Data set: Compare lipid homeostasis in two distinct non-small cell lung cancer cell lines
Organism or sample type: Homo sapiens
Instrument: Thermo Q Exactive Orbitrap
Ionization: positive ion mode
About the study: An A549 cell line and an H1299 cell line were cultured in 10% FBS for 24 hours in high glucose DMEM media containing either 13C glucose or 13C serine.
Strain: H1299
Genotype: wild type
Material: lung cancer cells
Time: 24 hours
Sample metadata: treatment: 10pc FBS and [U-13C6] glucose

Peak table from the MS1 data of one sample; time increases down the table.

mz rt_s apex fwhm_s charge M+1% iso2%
922.5891 748 5.4e5 7 - - -
835.6269 748 5.4e5 9 - - -
673.5579 748 5.1e5 6 - - -
921.5860 748 5.0e5 7 - - -
677.5712 748 4.9e5 5 1 58 68
671.5515 748 4.2e5 5 - - -
670.5481 748 4.1e5 3 - - -
807.6055 748 3.5e5 12 - - -
948.9088 748 3.5e5 17 - - -
792.5795 749 2.5e6 5 1 48 16
852.8014 749 1.8e6 40 1 50 17
715.5750 749 1.2e6 6 1 37 17
693.5777 749 9.6e5 5 1 42 -
619.5601 749 6.8e5 4 - - -
672.5545 749 6.2e5 6 - - -
805.6000 749 6.0e5 15 - - -
930.8486 749 5.1e5 14 - - -
676.5676 749 4.5e5 5 - - -
800.5840 749 1.3e6 15 - - -
840.5569 749 1.2e6 7 - - -
814.5624 749 6.8e5 3 - - -
698.5565 749 4.5e5 5 1 51 -
925.5992 749 4.2e5 6 1 91 -
844.5703 749 4.2e5 7 - - -
845.5745 749 4.2e5 7 - - -
849.5871 750 7.0e5 6 1 84 78
846.5773 750 6.1e5 7 1 85 106
815.5906 751 2.9e6 6 - - -
839.5532 751 2.2e6 8 - - -
813.5844 751 1.9e6 7 - - -
795.5662 751 1.1e6 13 - - -
841.5611 751 7.1e5 9 - - -
834.6221 751 7.1e5 10 - - -
604.5782 751 4.9e5 8 - - -
816.5944 751 2.7e6 7 - - -
814.5878 751 2.1e6 6 - - -
812.5812 751 1.9e6 7 - - -
858.5257 751 4.8e5 7 1 65 -
750.5657 751 3.8e5 5 1 40 -
828.5979 751 3.1e5 9 - - -
873.6230 752 1.4e6 5 1 53 15
598.5726 752 1.2e6 6 - - -
591.5346 752 8.7e5 9 - - -
820.5713 752 4.9e5 9 1 83 -
724.5590 752 1.7e6 4 - - -
796.5702 752 1.1e6 14 1 76 107
854.5708 752 1.1e6 6 - - -
564.4292 752 8.9e5 5 1 33 -
595.5600 752 5.6e5 5 - - -
593.5416 752 3.1e5 9 - - -
605.5816 752 3.1e5 8 - - -
856.5961 753 2.3e6 6 1 51 14
811.5792 753 2.2e6 8 - - -
821.6120 753 2.1e6 7 1 52 53
594.5448 753 1.8e6 6 1 45 -
878.5783 753 1.2e6 5 1 51 -
825.5880 753 6.2e5 7 - - -
824.5849 753 5.9e5 8 - - -
827.5948 753 5.2e5 7 - - -
606.5849 753 5.1e5 7 - - -
608.5916 753 3.8e5 6 1 41 -
602.5715 753 3.5e5 6 - - -
815.5531 754 1.8e6 8 1 52 35
810.5258 754 9.4e5 9 1 60 -
825.6261 754 6.5e5 8 1 45 -
823.5817 754 5.4e5 8 - - -
592.5379 754 3.6e5 11 - - -
822.5785 754 4.7e5 8 - - -
935.6238 754 4.7e5 6 1 50 -
691.5750 754 4.0e5 5 1 63 -
656.5604 755 1.7e6 6 1 48 67
653.5503 755 1.5e6 6 1 45 -
916.5914 755 6.7e5 6 1 56 78
834.5259 755 5.4e5 8 1 58 -
668.6007 755 5.0e5 5 1 67 62
665.5914 755 3.0e5 5 - - -
789.5838 755 2.7e6 5 - - -
788.5803 755 2.3e6 5 - - -
787.5776 755 1.5e6 5 - - -
655.5573 755 6.0e5 5 - - -
688.5279 755 5.9e5 7 1 39 -
826.5916 755 4.9e5 8 - - -
913.5809 755 4.5e5 7 1 61 62
666.5945 755 3.7e5 5 - - -
827.6330 755 3.6e5 7 - - -
664.5875 755 3.3e5 5 - - -
667.5973 755 3.3e5 5 - - -
782.5605 756 2.3e6 6 - - -
797.6103 756 1.6e6 5 1 34 25
933.6171 756 6.0e5 6 1 72 -
772.5403 756 3.9e5 4 1 76 108
682.5756 756 3.8e5 4 - - -
765.5839 756 2.7e6 5 - - -
764.5805 756 2.6e6 5 - - -
762.5736 756 1.8e6 5 - - -
773.6105 756 1.8e6 5 1 29 -
745.5511 756 1.8e6 5 1 44 -
722.5636 756 1.5e6 4 - - -
762.5068 756 1.4e6 5 1 49 15
930.6122 756 7.6e5 6 1 61 -
